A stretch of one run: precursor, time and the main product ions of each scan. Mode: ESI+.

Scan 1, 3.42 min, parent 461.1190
130.0669:22 132.0828:10 154.0661:44 156.0832:82 173.1063:16 173.1155:12 186.0939:15 186.1059:9 198.0931:18 199.0879:17 215.1142:8 215.1236:9 223.8785:7 239.0789:8 239.0911:9 241.0969:34 242.0966:13 257.0927:85 258.0873:8 259.1105:100 260.1074:9 301.1192:8

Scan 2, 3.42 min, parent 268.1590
90.0729:9 100.0405:19 109.0665:10 109.1039:14 112.1148:56 121.0697:17 122.0952:11 126.0854:9 126.0941:13 128.0364:100 128.0739:19 140.1174:12 146.0473:11 151.0424:14 151.0749:9 153.0903:10 165.0708:10 168.0963:9 168.1055:10 169.1026:19 215.0887:12 251.1814:28

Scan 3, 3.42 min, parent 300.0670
112.1157:98 119.0896:43 123.0801:31 141.0855:22 159.0892:22 168.0836:22 169.0974:67 182.1488:23 199.1031:25 201.0941:22 209.1069:26 214.1242:100 215.0737:22 223.0236:33 223.0874:45 236.1946:21 237.1030:95 240.0865:29 255.1542:25 282.1187:30 285.1335:38 285.1497:21

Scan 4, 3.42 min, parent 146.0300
76.0187:6 77.0400:13 91.0549:100 101.0410:22 103.0537:11 105.0667:7 105.0773:16 117.0587:25 117.0709:6 118.0686:5 119.0539:16 128.0488:67 128.0568:52 129.0466:6 129.0538:11 130.0650:38 131.0627:18 131.0751:21 132.0639:11 132.0716:14 132.0771:17 144.0845:7

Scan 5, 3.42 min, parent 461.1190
130.0646:20 132.0812:10 154.0642:13 154.0711:11 156.0820:54 172.0984:8 173.1108:9 184.0776:6 186.0961:9 198.0934:28 199.0929:15 213.1040:11 215.1187:7 215.1317:7 241.0995:36 257.0943:96 259.1081:100 260.1143:9 285.0887:6 300.1078:11 300.1195:10 404.1727:7

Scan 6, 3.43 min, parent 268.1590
70.0669:8 82.0313:9 83.0677:7 91.0534:10 93.0773:8 97.0655:8 109.0657:9 112.1143:50 113.1199:7 119.0845:9 122.0974:12 123.0844:7 128.0357:100 128.0697:8 139.0749:14 152.1118:9 154.0933:7 175.1409:7 219.0454:8 228.1196:7 241.0678:7 251.0075:7

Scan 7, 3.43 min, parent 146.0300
65.0382:15 77.0411:20 91.0551:100 101.0367:15 101.0417:45 102.0439:15 104.0520:11 116.0617:7 117.0550:11 117.0618:20 117.0673:9 118.0566:6 118.0733:11 119.0578:15 119.0893:10 127.0571:13 128.0510:95 129.0596:14 131.0558:19 131.0673:18 131.0738:19 132.0803:7

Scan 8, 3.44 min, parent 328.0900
121.0890:34 269.0439:3 269.1077:3 285.1015:5 296.0940:29 297.0964:4 313.0942:100 314.0980:12

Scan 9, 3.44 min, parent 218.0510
115.0569:6 129.0692:4 130.0656:5 131.0761:3 142.0654:10 143.0737:100 144.0809:54 145.0844:6 154.0643:13 154.0707:6 155.0688:3 159.1046:5

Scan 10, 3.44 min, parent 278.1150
108.0437:15 108.0527:7 118.0693:3 126.0554:11 143.0689:4 143.0788:5 144.0807:5 150.0951:3 154.0518:27 154.0609:6 172.0750:5 190.1298:3 201.0474:100 218.0832:10 236.1231:9 236.1330:9

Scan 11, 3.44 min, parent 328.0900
121.0886:28 121.0998:4 257.1071:5 269.0421:3 285.0994:5 296.0928:20 296.1046:7 297.0970:4 313.0959:100 314.0995:10

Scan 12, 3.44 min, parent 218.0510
115.0548:4 117.0578:4 128.0519:10 130.0655:4 142.0658:9 143.0731:100 144.0799:55 154.0664:17 155.0752:5 172.0762:3

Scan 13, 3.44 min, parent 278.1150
108.0449:11 126.0556:6 134.0762:3 143.0717:9 143.0802:10 144.0789:13 144.0862:4 154.0507:14 154.0637:5 172.0779:5 196.0987:6 201.0468:100 218.0839:15 236.1292:8

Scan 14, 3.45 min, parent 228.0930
55.0528:5 72.0437:14 82.0282:22 82.0353:13 83.0878:4 100.0400:69 101.0448:5 110.0203:4 110.0297:5 128.0345:100

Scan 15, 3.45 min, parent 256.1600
55.0541:4 67.0547:5 81.0685:4 91.0566:5 93.0685:8 95.0866:100 96.0889:5 97.0636:5 97.0705:6 110.0978:6 112.1083:3 112.1162:6 115.0797:7 123.0842:5 126.1268:8 138.0925:18 158.0608:3 174.0574:12 183.0822:4 211.0655:4

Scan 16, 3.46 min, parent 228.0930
72.0445:13 82.0286:34 83.0845:6 84.0476:4 100.0391:59 110.0250:4 114.0603:5 128.0349:100 129.0384:5 183.0968:4

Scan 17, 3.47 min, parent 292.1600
83.0838:5 95.0488:5 100.1150:13 107.0463:41 107.0519:100 108.0494:7 123.0439:30 123.0864:5 130.0646:5 135.0849:9 137.0569:12 137.0655:10 147.0807:10 150.0920:11 160.0930:6 164.1083:27 165.0895:40 165.0983:27 166.0928:9 192.1045:13 210.1150:26 246.1860:21

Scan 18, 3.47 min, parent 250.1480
108.0808:5 122.0978:100 123.0572:6 123.0938:3 123.1024:3 146.0612:11 150.0874:3 168.1039:41 169.0709:4 174.0558:3

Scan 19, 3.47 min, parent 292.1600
100.1111:13 100.1191:8 107.0506:100 123.0434:19 123.0512:14 131.0645:7 135.0822:12 137.0537:6 137.0630:6 147.0811:10 150.0938:7 160.0993:10 162.1320:7 164.1018:12 164.1089:35 165.0907:79 166.0998:6 192.1010:7 210.0729:7 210.1140:22 210.1252:8 246.1912:12

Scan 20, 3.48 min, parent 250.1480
69.0439:5 91.0601:7 118.0632:7 120.0821:9 122.0969:100 123.0597:7 123.1000:10 124.1249:9 125.0447:8 134.0629:5 143.0906:5 146.0598:12 150.0942:11 151.0424:5 159.0973:6 168.0715:5 168.1017:47 169.0678:5 169.1048:13 172.1130:6 204.1410:5 232.1729:7

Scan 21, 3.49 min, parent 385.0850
114.0900:16 121.0377:15 125.0269:15 126.0604:18 145.1334:22 149.0245:33 158.1349:18 171.0935:21 194.1293:17 207.0683:25 210.1462:19 237.1019:83 238.1068:23 253.1054:100 253.1235:19 254.1049:16 255.0975:20 269.0872:31 269.0985:15 270.0925:14 299.1107:16 341.1322:29

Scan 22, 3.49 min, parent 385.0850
112.1107:14 112.1168:13 149.0239:11 153.0907:11 171.0964:7 175.0741:14 207.0642:7 226.1001:7 227.1299:13 237.0986:36 237.1102:15 238.1058:10 245.0818:8 252.1183:8 253.1062:100 254.0820:9 254.0926:9 254.1099:12 269.0934:26 270.0945:11 281.0961:10 341.1190:10

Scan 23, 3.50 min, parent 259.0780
128.0645:8 129.0701:39 130.0660:75 131.0712:6 132.0802:3 144.0823:18 146.0979:4 154.0667:6 155.0786:3 156.0813:100 157.0823:10 170.1004:10 171.0919:21 172.1009:16 173.1074:7 184.0642:5 198.0915:3 199.0905:8

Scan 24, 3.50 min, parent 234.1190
83.0932:4 106.0660:21 107.0457:8 107.0527:30 116.0520:29 119.0986:3 134.0593:100 134.0685:23 135.0457:14 135.0645:13 136.0819:7 152.0704:10 152.0790:11 160.1058:3 188.1185:5

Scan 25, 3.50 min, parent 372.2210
100.1128:4 114.0919:100 115.0940:6 131.1186:3 147.0449:4 210.1501:6 227.1779:31 228.1597:19 228.1734:7 229.1637:3 243.0654:3

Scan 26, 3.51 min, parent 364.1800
100.1125:5 101.0615:12 101.0656:5 108.0887:4 114.0607:5 120.0831:3 130.0510:4 154.0870:64 155.0944:6 166.0834:4 191.0704:38 191.0791:16 216.0943:5 236.1255:6 236.1362:11 264.1262:4 273.1590:4 282.1351:100 283.1390:15 285.0840:16 346.2091:5 364.1817:5

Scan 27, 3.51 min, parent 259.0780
128.0622:7 129.0705:41 130.0659:54 131.0667:5 131.0734:3 132.0833:4 144.0823:15 146.0980:4 154.0671:5 155.0730:4 156.0809:100 157.0877:4 170.0974:6 171.0914:12 172.1005:12 173.1058:5 184.0662:6 199.0893:4

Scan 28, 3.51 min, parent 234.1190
106.0640:8 107.0506:26 116.0501:14 134.0600:100 135.0421:8 135.0638:4 152.0706:11

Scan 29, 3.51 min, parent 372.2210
91.0559:8 114.0920:100 115.0970:5 147.0460:6 182.1605:4 210.1463:6 210.1555:7 224.1236:5 227.1777:19 228.1623:18

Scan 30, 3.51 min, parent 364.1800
100.1145:7 101.0593:7 108.0863:4 120.0877:4 148.1176:5 154.0865:50 178.0882:3 180.1535:4 191.0623:8 191.0710:24 193.1137:4 236.1309:32 265.0512:3 265.1230:3 282.1346:100 283.1377:11 285.0701:5 304.1533:3 304.1930:3 347.0308:4 347.1698:4 347.2072:4

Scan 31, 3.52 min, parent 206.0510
77.0405:8 91.0520:14 91.0577:16 93.0711:8 103.0544:47 103.0620:19 105.0321:6 105.0682:5 117.0615:8 118.0667:48 119.0833:6 120.0796:100 120.0876:33 121.0858:8 128.0495:22 128.0593:6 144.0832:10 146.0632:7 147.0854:6 173.1257:9 188.0585:5 188.1439:10

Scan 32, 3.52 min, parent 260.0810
124.0344:9 129.0659:25 129.0742:18 130.0650:22 130.0725:19 131.0652:16 153.1469:10 157.0857:100 171.0977:17 172.0917:12 172.1011:21 172.1201:16 178.0830:11 178.0935:9 179.0830:12 179.0979:20 184.0756:10 187.0453:17 214.1190:12 219.0626:17 247.0514:9 260.0805:17

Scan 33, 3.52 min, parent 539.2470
105.0377:27 127.0409:100 145.0675:44 202.0644:32 207.0794:29 209.0916:32 226.1932:43 255.1279:27 264.0948:39 264.1057:25 270.0276:28 298.1432:27 304.1459:25 308.0388:37 370.1974:34 392.1019:28 411.1346:32 466.1063:41 499.1853:68 511.0871:27 521.1691:25 522.2558:61

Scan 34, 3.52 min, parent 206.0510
77.0406:8 91.0542:22 91.0597:6 93.0695:8 103.0553:92 105.0733:3 106.0405:6 115.0532:4 117.0546:5 117.0662:4 118.0660:41 119.0742:4 120.0815:100 121.0874:8 125.0736:3 128.0490:21 128.0646:3 132.0648:3 133.0476:10 133.1004:4 146.0578:6 158.0917:5

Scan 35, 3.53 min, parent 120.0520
77.0382:100 78.0454:11 91.0514:18 91.0575:23 92.0584:5 93.0636:7 102.0477:16 103.0547:56 118.0651:4

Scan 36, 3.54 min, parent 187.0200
69.0076:6 77.0380:6 91.0549:31 103.0540:14 103.0582:30 115.0561:100 117.0600:9 118.0656:35 118.0751:8 120.0813:22 128.0198:6 128.0608:16 129.0704:9 144.0827:14 145.0872:14 146.0632:8 146.0891:11 158.0978:9 170.0652:16 171.0978:7 172.0842:8 172.1094:12

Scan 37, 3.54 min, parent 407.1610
70.0751:5 138.0558:7 200.0719:5 227.0761:9 246.0843:5 262.1048:6 264.1325:5 266.1814:5 275.1063:5 279.1538:8 281.1533:6 289.1122:6 289.1343:5 322.1616:11 347.1833:5 349.1851:100 350.1880:11 362.1524:47 363.1421:4 364.1637:12 365.1170:10 390.1393:4

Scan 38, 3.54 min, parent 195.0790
78.0341:9 79.0534:11 93.0743:14 94.0636:18 94.0763:31 105.0687:9 112.0086:8 115.0516:20 121.0737:12 122.0874:11 135.0932:69 136.0994:100 136.1053:62 141.0680:9 149.1040:41 149.1147:33 150.1137:67 151.1203:10 167.0636:37 167.0709:12 167.0815:9 181.0705:10

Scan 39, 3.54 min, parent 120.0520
77.0403:100 78.0426:3 91.0542:29 91.0599:9 93.0649:4 102.0459:3 103.0549:74 104.0515:5

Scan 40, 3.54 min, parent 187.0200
91.0479:12 91.0570:13 105.0375:10 115.0531:100 115.0609:34 116.0615:10 117.0545:23 118.0598:11 118.0672:51 120.0887:12 127.0542:10 128.0529:16 128.0633:13 140.0507:13 142.0627:11 145.0945:11 153.0864:12 157.0665:13 159.0834:12 169.0893:9 172.0769:9 173.1230:9

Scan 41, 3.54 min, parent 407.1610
136.0749:16 169.0944:5 179.0519:4 184.1088:8 225.0351:4 226.0827:5 227.0901:5 264.2000:4 275.1254:6 279.1545:12 281.1058:5 308.0688:4 319.1396:6 319.1490:5 322.1617:7 333.1043:6 349.1858:100 350.1837:6 362.1432:16 362.1584:34 364.1656:10 364.2399:7

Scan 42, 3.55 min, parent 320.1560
174.0911:3 188.1098:3 192.1026:5 202.0929:3 220.0939:3 220.1026:4 238.1080:100 239.1116:11

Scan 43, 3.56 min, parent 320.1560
120.0840:3 192.1037:6 220.0978:7 238.1092:100 239.1115:10

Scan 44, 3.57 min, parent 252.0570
103.0551:10 118.0649:10 120.0812:100 121.0852:7 128.0516:7 146.0607:11

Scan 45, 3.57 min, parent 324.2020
107.0560:4 112.1234:5 123.0788:15 127.0580:100 130.0754:4 133.0710:5 140.1455:5 147.0600:4 162.1376:8 165.0901:5 180.1709:17 180.1799:13 196.1021:7 208.1485:20 223.1883:6 262.2231:14 280.2271:10 306.2215:70 306.2352:29 307.1546:6 307.2252:8 307.2358:7

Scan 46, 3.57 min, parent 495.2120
149.0764:3 273.1588:8 333.1818:100 334.1859:9 435.2206:14

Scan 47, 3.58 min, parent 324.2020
112.1122:9 121.1076:8 122.0968:9 123.0823:43 127.0553:76 127.0622:37 128.0599:10 165.0975:6 180.1724:25 180.1825:26 191.0873:10 196.0731:6 204.1779:6 208.1511:22 208.1626:13 222.1908:10 235.1414:8 262.2107:9 306.2256:100 307.1650:8 307.2298:19 324.2046:7

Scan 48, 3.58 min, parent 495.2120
173.1178:5 191.0791:4 201.0375:4 268.1804:5 273.1634:12 275.1151:3 297.1596:5 315.1744:12 320.1078:3 333.1823:100 334.1883:26 381.1146:4 416.1742:3 435.2182:4 436.1813:3 436.2262:4 451.2667:3 477.1452:3 479.2090:3 480.6588:4

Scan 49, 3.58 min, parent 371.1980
89.0604:48 91.0547:52 98.1029:5 111.0434:15 112.1114:6 114.0916:57 119.0519:22 128.0727:16 133.0837:14 133.0949:8 140.0741:10 147.0443:49 152.1114:7 164.0726:11 182.1534:11 182.1629:10 192.0855:7 210.1504:37 211.1203:8 228.1544:43 228.1644:100 337.2235:6

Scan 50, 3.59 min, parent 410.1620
97.0279:42 108.0347:45 112.1146:45 149.0258:34 157.1013:45 189.0981:32 201.0386:42 203.0535:100 203.0629:72 203.1783:44 208.1427:57 220.1454:32 253.0590:43 268.0930:38 311.0962:36 321.1338:43 368.1743:32 392.1982:33 392.2183:35 393.1866:38 395.0714:32 396.0592:36

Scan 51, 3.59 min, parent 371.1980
69.0713:4 89.0607:38 91.0546:39 111.0491:6 114.0920:73 119.0480:17 119.0554:9 121.0623:4 128.0742:9 133.0866:18 140.0690:3 147.0443:60 164.0712:4 164.0797:3 182.1559:8 210.1508:36 226.1479:3 227.1797:7 228.1602:100 245.1875:12

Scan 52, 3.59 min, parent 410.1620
100.1118:17 138.0576:31 143.1304:22 149.0227:21 162.0398:47 166.0518:29 167.0591:19 194.1205:27 200.0480:19 203.0511:100 203.0637:44 203.0816:17 311.1377:30 322.1995:19 323.1244:32 337.1559:26 375.2552:18 392.1658:23 392.1985:45 393.2070:33 394.2111:18 410.1630:42

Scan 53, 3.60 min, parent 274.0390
81.0712:18 83.0865:16 97.0328:20 104.1068:20 136.0475:15 136.0759:26 136.0817:16 137.0513:14 138.0631:18 147.0425:21 161.0712:14 162.0721:20 162.1172:14 182.0784:15 186.0897:17 192.1019:35 201.0916:28 211.0792:26 215.1277:100 228.1046:70 228.1514:22 229.1103:16

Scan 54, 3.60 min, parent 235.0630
83.0857:5 95.0582:18 95.0643:21 96.0810:20 96.0869:11 107.0584:6 108.0805:13 108.0881:6 114.0918:6 117.0694:6 120.0806:8 120.0865:6 121.0875:6 136.0808:16 136.0909:7 137.0714:100 148.1096:6 154.0804:5 154.1215:7 190.1320:6 190.1594:10 206.0886:6

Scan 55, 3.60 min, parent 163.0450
77.0353:8 77.0409:16 89.0415:13 91.0545:100 93.0725:9 101.0414:11 105.0704:15 106.0447:10 106.0717:14 115.0554:27 117.0328:9 117.0549:9 117.0687:10 118.0592:17 119.0475:13 119.0784:10 121.0652:9 122.0593:11 127.0493:8 130.0461:9 132.0542:10 149.1188:9

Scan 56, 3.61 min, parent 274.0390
86.0643:11 91.0561:11 97.1070:30 110.0602:23 122.0547:13 125.0980:26 126.0497:12 136.0768:21 137.0525:20 148.1157:13 151.0081:11 175.0412:11 175.0564:13 192.1023:14 203.0434:11 211.0854:23 215.1302:100 217.0949:24 228.1002:40 228.1138:34 229.1064:19 247.0854:11

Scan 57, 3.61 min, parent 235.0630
95.0605:46 96.0699:12 96.0810:44 96.0898:11 107.0486:6 108.0826:12 110.0619:8 112.1147:7 120.0834:10 136.0784:21 136.0887:33 137.0718:100 153.0656:6 154.0860:14 154.0961:7 154.1195:6 176.0706:8 176.1464:9 178.1600:6 190.1568:8 218.0833:6 219.0842:6

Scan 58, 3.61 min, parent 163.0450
77.0392:28 79.0535:19 89.0394:17 91.0539:100 91.0633:14 92.0584:15 92.0662:32 93.0742:19 105.0335:11 106.0684:17 115.0568:14 116.0642:12 117.0387:23 117.0771:36 118.0419:13 119.0468:12 120.0619:12 120.0780:12 121.0656:21 121.1089:11 131.0478:11 133.0595:12

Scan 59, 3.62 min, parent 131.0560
65.0399:7 77.0388:4 89.0417:3 91.0552:100 105.0730:3 115.0551:76 116.0628:47 117.0662:5 128.0623:4 129.0657:5

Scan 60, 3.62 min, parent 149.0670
55.0179:10 77.0350:31 77.0417:31 79.0536:35 91.0532:100 91.0586:36 92.0548:21 93.0726:11 105.0662:14 105.0762:18 107.0484:31 107.0853:12 115.0519:16 115.0582:13 117.0630:8 119.0614:10 121.0506:11 127.0588:10 128.0613:14 132.0293:9 133.0647:25 133.0733:12

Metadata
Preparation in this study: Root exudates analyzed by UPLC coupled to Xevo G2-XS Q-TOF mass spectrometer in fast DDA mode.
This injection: run type: pooled QC
Dataset: CoverCrop RootExudates LCMS/MS DDA
Accession: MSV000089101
